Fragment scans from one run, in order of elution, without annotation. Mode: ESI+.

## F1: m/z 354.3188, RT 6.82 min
80.949=18
99.062=15
103.059=20
113.077=15
165.118=13
175.113=19
275.249=22
331.305=34
332.312=24
354.317=100

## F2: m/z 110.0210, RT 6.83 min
87.004=97
88.984=20
90.003=64
91.004=16
98.012=58
99.946=32
100.091=18
110.017=100

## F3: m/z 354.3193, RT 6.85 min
99.062=10
113.057=9
147.089=14
205.129=9
308.051=8
313.292=25
331.304=55
332.308=8
337.211=8
354.321=100

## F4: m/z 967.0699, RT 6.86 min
250.917=11
395.735=7
449.926=7
565.969=11
612.775=8
680.664=7
789.998=10
922.009=100
923.015=11
923.062=11

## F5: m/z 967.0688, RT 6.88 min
211.025=14
265.834=28
309.168=19
343.231=16
368.878=15
512.706=11
677.992=15
780.000=12
922.009=100
923.015=30

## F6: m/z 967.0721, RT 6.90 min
140.066=12
211.131=8
277.820=9
370.754=9
545.953=8
677.966=8
808.345=8
922.009=100
922.950=10
923.005=31

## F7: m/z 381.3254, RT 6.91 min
80.951=10
196.863=15
291.257=14
331.807=8
338.225=14
339.138=12
342.141=8
381.331=100

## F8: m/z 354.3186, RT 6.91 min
113.076=17
199.188=16
208.935=16
233.058=16
267.164=19
296.278=21
313.301=21
331.297=64
352.321=20
354.317=100

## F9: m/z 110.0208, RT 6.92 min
81.931=53
87.003=100
88.006=70
96.001=52
98.963=46

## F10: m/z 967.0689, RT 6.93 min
213.032=9
255.916=10
371.906=11
423.099=9
565.955=12
602.560=9
796.993=10
860.279=12
922.014=100
924.021=8

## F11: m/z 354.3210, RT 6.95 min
82.071=10
97.044=10
129.072=9
140.083=10
195.160=9
229.135=9
257.221=11
313.291=18
331.303=100
332.304=17

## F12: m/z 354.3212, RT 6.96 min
77.009=13
97.050=11
125.129=10
127.091=8
239.127=9
313.290=17
330.878=8
331.303=98
332.306=44
354.320=100

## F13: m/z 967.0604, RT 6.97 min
239.091=10
270.920=12
339.943=9
420.325=11
565.973=10
790.017=9
872.451=10
913.528=13
922.020=100
923.028=50

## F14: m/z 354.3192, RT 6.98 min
97.047=19
296.284=11
302.888=9
313.295=28
319.033=12
331.304=53
332.299=22
332.349=10
352.355=10
354.323=100

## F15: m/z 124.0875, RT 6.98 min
124.033=25
124.087=100
124.321=2

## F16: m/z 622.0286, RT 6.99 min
211.928=5
349.963=5
380.993=5
393.093=5
477.990=7
494.019=6
540.010=13
558.015=7
582.012=6
622.030=100

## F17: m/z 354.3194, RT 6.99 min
97.046=8
111.061=8
131.088=8
221.230=8
291.232=8
295.285=10
313.291=28
331.302=76
332.300=9
354.321=100

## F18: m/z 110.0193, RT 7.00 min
87.004=21
89.506=50
97.514=10
98.513=100
98.961=13
99.515=21
110.022=11

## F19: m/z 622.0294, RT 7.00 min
190.976=5
225.932=11
269.932=6
274.936=5
289.946=8
291.931=5
364.774=7
393.960=6
415.969=6
622.028=100

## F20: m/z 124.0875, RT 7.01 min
115.962=9
124.087=100

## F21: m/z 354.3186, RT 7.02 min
95.080=14
111.060=13
212.144=14
228.126=20
313.293=40
331.302=81
332.309=28
336.313=14
352.323=12
354.321=100

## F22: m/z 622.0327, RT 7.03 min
230.933=5
245.935=4
267.946=4
290.934=5
369.378=4
454.003=4
477.988=4
540.006=11
557.995=3
622.029=100

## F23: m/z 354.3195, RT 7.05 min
97.046=17
101.041=25
130.070=11
147.081=21
206.165=16
295.291=22
313.291=35
331.299=100
336.324=15
354.318=98

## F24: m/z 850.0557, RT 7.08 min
190.020=13
236.963=13
312.755=13
514.111=14
563.959=14
612.932=13
675.971=22
808.004=100
809.003=34
850.043=21

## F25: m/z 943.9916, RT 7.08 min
250.029=11
275.273=8
445.754=9
481.114=10
502.827=7
619.525=8
773.608=9
790.496=10
910.360=12
943.989=100

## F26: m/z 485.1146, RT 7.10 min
120.984=3
207.030=4
234.010=4
267.030=3
336.734=4
371.136=3
374.103=3
406.854=3
423.517=3
485.112=100

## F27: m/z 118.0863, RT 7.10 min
117.101=11
117.960=12
118.086=100
118.186=4

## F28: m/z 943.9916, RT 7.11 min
216.871=7
228.119=7
283.829=6
324.008=9
338.023=9
347.915=8
873.768=7
878.046=12
904.963=8
943.999=100

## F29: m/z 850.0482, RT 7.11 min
214.806=8
317.936=9
452.751=9
563.975=10
599.016=9
675.979=9
700.750=9
776.798=10
807.999=100
850.053=36

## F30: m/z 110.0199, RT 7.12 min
87.007=100
90.003=12
91.008=88
98.013=95
110.018=78

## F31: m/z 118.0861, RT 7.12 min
97.016=16
112.981=5
118.086=100

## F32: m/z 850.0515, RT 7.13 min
236.961=19
372.738=9
431.938=19
564.011=12
566.326=9
675.968=17
807.923=10
807.999=100
808.994=25
850.055=37

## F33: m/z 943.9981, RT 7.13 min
268.115=27
359.913=20
488.006=24
518.923=18
522.919=24
683.171=18
739.637=25
882.502=14
888.370=31
943.984=100

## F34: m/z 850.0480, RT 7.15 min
267.007=15
348.972=14
431.975=13
482.992=14
666.845=12
675.993=23
750.897=13
808.013=100
809.009=18
850.048=67

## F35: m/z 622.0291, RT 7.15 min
256.823=6
289.910=6
331.958=8
353.954=7
413.974=5
415.977=6
478.004=10
539.975=5
540.005=5
622.026=100

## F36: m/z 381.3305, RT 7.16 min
80.945=16
82.948=10
210.818=11
254.170=12
354.247=6
354.380=4
356.165=5
381.328=100

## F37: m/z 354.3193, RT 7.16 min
99.063=24
101.041=22
103.056=11
111.118=10
278.196=10
313.287=13
331.258=12
331.303=100
332.307=22
354.316=67

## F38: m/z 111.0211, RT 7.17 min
87.001=38
90.005=100
90.079=6
97.002=56
99.012=45
100.006=55

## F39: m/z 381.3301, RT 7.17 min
175.071=9
322.347=5
347.291=11
354.360=9
359.249=7
364.323=7
365.292=12
377.276=9
381.335=100

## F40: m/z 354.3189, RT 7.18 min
99.064=13
113.079=7
132.074=9
296.283=7
303.072=8
313.288=17
314.290=7
331.304=52
332.305=19
354.320=100

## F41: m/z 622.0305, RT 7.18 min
208.924=6
225.925=6
227.178=6
290.954=6
309.951=7
393.971=12
455.997=11
477.994=5
540.002=13
622.029=100

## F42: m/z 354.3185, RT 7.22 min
89.022=14
97.112=12
99.061=16
111.058=12
113.076=13
313.290=24
331.301=71
332.303=16
352.327=22
354.319=100

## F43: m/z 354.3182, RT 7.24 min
111.121=12
113.081=12
131.089=11
147.090=19
154.104=11
313.296=14
314.286=14
331.302=76
332.309=24
354.317=100

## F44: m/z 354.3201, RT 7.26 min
95.016=15
99.064=17
101.042=24
113.081=21
131.085=16
208.092=13
213.146=13
313.299=15
331.303=100
354.315=96

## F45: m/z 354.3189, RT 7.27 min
100.061=12
223.151=8
251.282=10
269.232=9
313.294=28
314.308=9
331.305=42
332.306=42
351.879=7
354.320=100

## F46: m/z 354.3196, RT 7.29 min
97.051=5
113.077=20
131.088=8
139.148=5
313.294=22
331.301=40
331.354=7
332.301=13
352.321=5
354.318=100

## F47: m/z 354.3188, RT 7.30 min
99.062=22
113.077=12
116.060=7
149.045=9
303.260=8
313.289=16
331.304=58
332.319=7
333.315=8
354.320=100

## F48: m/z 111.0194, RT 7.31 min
89.508=46
90.507=100
98.513=62
99.516=27
99.634=4
100.510=26
108.516=16
109.515=35

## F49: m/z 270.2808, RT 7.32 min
158.151=10
270.282=100

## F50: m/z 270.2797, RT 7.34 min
129.134=78
155.074=77
158.151=79
227.139=100
266.879=22

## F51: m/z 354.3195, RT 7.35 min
78.010=11
91.053=11
103.059=7
129.074=15
298.276=9
313.299=13
331.306=76
333.310=15
336.306=8
354.319=100

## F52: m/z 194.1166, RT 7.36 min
127.089=20
135.040=31
194.117=100

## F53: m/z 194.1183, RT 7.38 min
135.045=14
170.984=14
194.117=100

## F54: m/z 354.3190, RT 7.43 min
99.066=18
101.048=9
113.081=21
145.105=11
171.120=10
295.276=10
313.291=11
331.302=60
332.306=26
354.317=100

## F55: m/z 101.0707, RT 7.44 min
91.507=33
101.070=100

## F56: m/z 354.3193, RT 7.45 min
111.118=6
129.084=7
131.089=6
188.120=7
271.241=7
313.290=26
314.295=6
331.303=42
332.307=31
354.322=100

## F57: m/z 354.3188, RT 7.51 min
99.065=16
113.084=8
156.184=15
235.133=9
251.272=7
313.292=54
331.301=58
332.306=18
349.317=8
354.321=100

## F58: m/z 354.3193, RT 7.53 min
99.064=25
111.063=12
295.276=11
295.311=9
313.294=41
314.297=8
331.301=90
331.336=15
332.303=15
354.320=100

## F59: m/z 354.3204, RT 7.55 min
97.039=16
99.066=11
113.078=12
132.091=13
147.087=13
311.261=9
313.290=10
331.302=86
332.293=14
354.322=100

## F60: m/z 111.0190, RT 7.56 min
89.519=9
98.510=52
99.512=71
99.573=10
99.867=14
100.508=35
107.515=35
108.518=100
109.512=35

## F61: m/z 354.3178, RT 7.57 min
97.049=6
102.042=7
113.068=6
152.090=6
225.144=6
295.277=14
313.295=12
331.302=69
332.303=13
354.319=100

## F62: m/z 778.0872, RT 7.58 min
214.008=22
326.957=23
371.180=26
470.967=20
531.274=19
652.678=19
665.931=19
693.993=100
694.068=23
735.938=20

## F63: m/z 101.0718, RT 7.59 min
91.500=4
101.071=100

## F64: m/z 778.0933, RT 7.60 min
307.987=49
389.927=33
469.964=28
472.680=30
563.448=32
568.696=29
693.984=100
695.003=30
697.736=30
737.035=48

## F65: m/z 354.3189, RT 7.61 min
77.007=6
113.080=7
140.093=5
147.085=6
295.311=6
313.292=24
331.305=50
332.305=28
349.311=9
354.319=100

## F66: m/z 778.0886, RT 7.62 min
234.008=36
256.116=34
304.763=32
428.737=40
431.947=30
497.363=34
693.994=100
694.994=44
755.468=36
778.083=99

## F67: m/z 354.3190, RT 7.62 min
98.074=9
127.095=8
129.073=9
147.084=12
285.260=8
313.291=18
314.298=10
331.301=61
332.308=26
354.319=100

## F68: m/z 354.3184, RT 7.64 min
99.062=8
111.068=4
113.077=17
295.279=8
313.294=12
313.334=6
331.302=58
332.308=10
349.317=5
354.319=100

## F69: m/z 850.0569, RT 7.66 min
248.913=12
277.824=10
359.934=13
543.957=30
675.980=10
707.930=9
807.997=100
809.000=26
810.005=15
850.056=41

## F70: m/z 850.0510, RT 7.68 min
226.874=12
299.941=25
301.181=18
323.022=15
486.028=17
543.960=15
675.971=25
807.995=100
808.997=29
850.058=48

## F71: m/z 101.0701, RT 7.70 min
101.070=100
101.121=23
101.251=4

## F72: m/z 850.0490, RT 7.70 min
235.982=12
258.981=10
272.002=10
288.001=11
551.428=12
676.024=11
808.001=100
808.126=23
809.016=21
850.057=38

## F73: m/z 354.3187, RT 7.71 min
99.060=7
101.041=10
103.061=9
113.078=15
295.280=15
313.294=14
331.304=79
332.302=17
333.309=15
354.317=100

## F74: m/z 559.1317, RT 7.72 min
266.993=4
267.090=3
283.054=8
284.045=6
287.006=3
358.137=3
371.109=9
373.106=10
374.108=8
559.131=100

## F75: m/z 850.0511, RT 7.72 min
196.883=10
245.949=13
265.011=10
342.948=10
359.948=10
543.955=13
675.988=15
808.001=100
809.023=16
850.057=45

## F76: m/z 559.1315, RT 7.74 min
177.113=11
265.016=11
308.783=10
356.071=15
373.095=15
375.074=14
387.243=11
410.248=11
495.107=13
559.126=100

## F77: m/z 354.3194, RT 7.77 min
99.066=15
113.083=11
151.159=6
184.883=6
296.289=7
313.296=27
331.303=78
332.308=33
349.319=8
354.316=100

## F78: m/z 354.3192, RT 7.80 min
131.085=7
147.083=8
295.285=14
313.292=14
314.290=11
331.304=56
332.307=16
333.304=9
336.311=14
354.319=100

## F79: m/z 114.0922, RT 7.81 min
113.063=25
113.964=33
114.094=100

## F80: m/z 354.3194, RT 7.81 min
113.078=8
128.147=4
214.174=4
245.232=4
295.281=7
313.290=17
314.299=6
331.302=64
332.309=20
354.319=100

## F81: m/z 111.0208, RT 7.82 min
110.019=7
110.070=100
111.019=22
111.064=75

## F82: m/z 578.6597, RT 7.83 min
208.099=16
223.938=16
298.344=13
312.806=13
324.360=12
326.390=10
339.707=14
508.705=11
509.281=12
578.663=100

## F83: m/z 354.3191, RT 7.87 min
97.105=5
99.060=5
251.270=7
285.266=5
295.281=4
313.287=11
331.304=68
332.310=13
333.308=7
354.318=100

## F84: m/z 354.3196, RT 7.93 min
99.063=6
101.041=5
138.075=4
154.892=5
313.294=18
314.290=4
331.306=72
332.308=14
333.305=7
354.317=100

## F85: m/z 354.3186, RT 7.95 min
101.041=6
113.077=10
131.091=6
143.093=6
295.285=8
313.290=21
314.297=10
331.302=54
332.312=9
354.319=100

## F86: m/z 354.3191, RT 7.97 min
99.062=10
109.103=5
113.078=11
147.083=7
313.295=21
314.297=6
331.304=56
332.309=14
338.326=7
354.317=100

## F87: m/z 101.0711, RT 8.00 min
100.074=2
101.071=100

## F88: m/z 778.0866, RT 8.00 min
309.063=20
407.771=20
415.095=22
449.956=19
561.969=38
616.155=21
693.998=100
733.005=19
736.045=18
757.915=20

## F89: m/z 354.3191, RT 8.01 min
118.034=7
147.081=7
159.129=6
172.118=7
313.293=47
314.297=7
331.304=74
332.304=36
336.306=8
354.320=100

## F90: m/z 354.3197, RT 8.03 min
99.061=24
103.073=5
111.062=10
131.090=19
295.292=5
313.289=26
331.303=76
332.307=18
336.309=5
354.318=100

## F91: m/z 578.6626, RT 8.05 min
232.079=18
280.822=10
382.980=13
415.012=9
449.143=12
525.469=12
559.437=8
576.402=17
577.046=7
578.658=100

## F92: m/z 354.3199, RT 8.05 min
95.084=4
101.040=5
117.074=8
121.069=5
128.100=5
313.290=15
331.304=69
332.302=23
333.306=5
354.320=100

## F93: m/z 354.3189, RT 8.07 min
97.049=3
99.062=8
113.079=13
114.079=4
168.131=3
313.292=16
331.302=40
332.303=5
333.300=4
354.319=100

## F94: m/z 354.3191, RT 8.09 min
99.062=10
111.120=8
117.075=15
147.085=9
295.281=9
313.290=20
314.296=11
331.305=54
332.308=8
354.317=100

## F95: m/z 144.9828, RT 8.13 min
103.960=23
121.965=26
131.962=89
144.981=100

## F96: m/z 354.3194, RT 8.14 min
99.063=10
113.079=6
126.081=4
154.102=5
157.140=5
295.280=9
313.295=21
331.301=47
332.306=21
354.319=100

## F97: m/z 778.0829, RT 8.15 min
196.850=17
213.190=22
360.762=19
364.263=18
561.972=17
693.994=100
694.983=37
729.959=15
736.052=23
738.040=24

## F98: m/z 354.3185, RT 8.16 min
99.061=9
101.041=10
111.068=6
147.078=4
254.867=5
295.285=5
313.294=9
331.305=76
332.301=9
354.320=100

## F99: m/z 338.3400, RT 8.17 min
98.105=100
166.890=86
273.254=62
313.114=62
321.313=16

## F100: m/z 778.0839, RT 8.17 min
175.985=19
196.119=25
314.764=16
316.929=17
321.013=17
541.956=15
693.987=74
695.010=25
736.034=77
778.084=100

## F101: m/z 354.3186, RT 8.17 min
99.061=13
113.080=6
114.081=8
147.082=9
296.285=7
313.295=34
331.304=61
332.305=24
336.305=5
354.318=100

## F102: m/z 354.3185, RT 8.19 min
99.062=8
111.118=7
141.112=5
154.101=5
313.293=25
314.288=10
331.301=50
332.303=17
351.333=6
354.319=100

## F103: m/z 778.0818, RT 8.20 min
280.798=19
327.975=19
358.927=25
387.743=22
593.000=18
693.999=100
736.038=44
737.035=21
738.932=21
778.080=64

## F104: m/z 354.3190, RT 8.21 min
97.046=10
99.063=17
113.082=14
129.072=11
131.088=7
147.088=6
313.291=46
331.302=76
332.304=13
354.317=100

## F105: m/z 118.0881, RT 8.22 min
117.951=12
118.086=100
118.282=14

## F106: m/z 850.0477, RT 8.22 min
299.958=10
357.941=14
439.994=10
449.947=10
543.957=19
675.869=13
675.978=22
808.010=100
809.007=20
850.041=22

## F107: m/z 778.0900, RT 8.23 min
198.865=21
288.001=19
320.923=21
449.963=45
490.413=20
579.984=19
693.986=100
695.010=20
696.000=27
736.040=66

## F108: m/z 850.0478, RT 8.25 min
175.985=9
451.973=9
471.965=9
563.398=9
611.755=9
675.998=13
765.934=10
808.011=100
808.986=17
850.050=21

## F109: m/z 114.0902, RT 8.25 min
110.513=27
114.091=100

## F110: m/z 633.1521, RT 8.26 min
207.134=7
227.052=5
268.986=11
357.069=9
358.060=7
359.068=5
371.106=12
373.098=14
374.104=6
633.152=100

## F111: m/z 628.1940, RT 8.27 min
207.034=32
223.064=72
225.043=19
267.001=22
281.053=18
355.069=48
356.080=23
371.099=100
372.106=41
445.118=36

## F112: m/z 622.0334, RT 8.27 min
196.864=7
227.926=11
229.919=8
242.855=8
244.923=7
336.952=9
356.973=7
539.994=11
557.997=10
622.026=100

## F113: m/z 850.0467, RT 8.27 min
297.931=8
299.925=13
340.921=10
436.946=13
633.174=9
647.980=13
675.994=26
808.005=100
809.013=42
850.041=68

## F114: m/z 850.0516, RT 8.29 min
234.015=10
288.000=12
300.057=10
373.742=10
451.948=12
564.942=13
662.553=10
808.006=100
808.989=17
810.000=12

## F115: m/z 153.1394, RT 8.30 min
111.092=31
124.085=5
153.139=100

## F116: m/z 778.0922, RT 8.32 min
244.851=19
249.899=20
267.122=20
398.730=27
453.949=32
487.831=20
693.989=100
694.994=25
736.036=31
775.848=20

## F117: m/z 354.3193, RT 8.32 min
99.063=14
113.080=5
117.073=7
296.284=7
313.292=17
314.296=13
331.306=77
332.310=18
337.324=6
354.319=100

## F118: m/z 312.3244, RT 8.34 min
89.033=91
155.187=100
187.060=97
209.112=75
239.943=64
253.220=67
256.244=87
275.290=61
293.055=88
310.308=81

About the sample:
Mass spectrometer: maXis
Study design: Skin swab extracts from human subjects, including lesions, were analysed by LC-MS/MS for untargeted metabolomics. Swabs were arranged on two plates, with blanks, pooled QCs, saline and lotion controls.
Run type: blank
Project: skin swabs
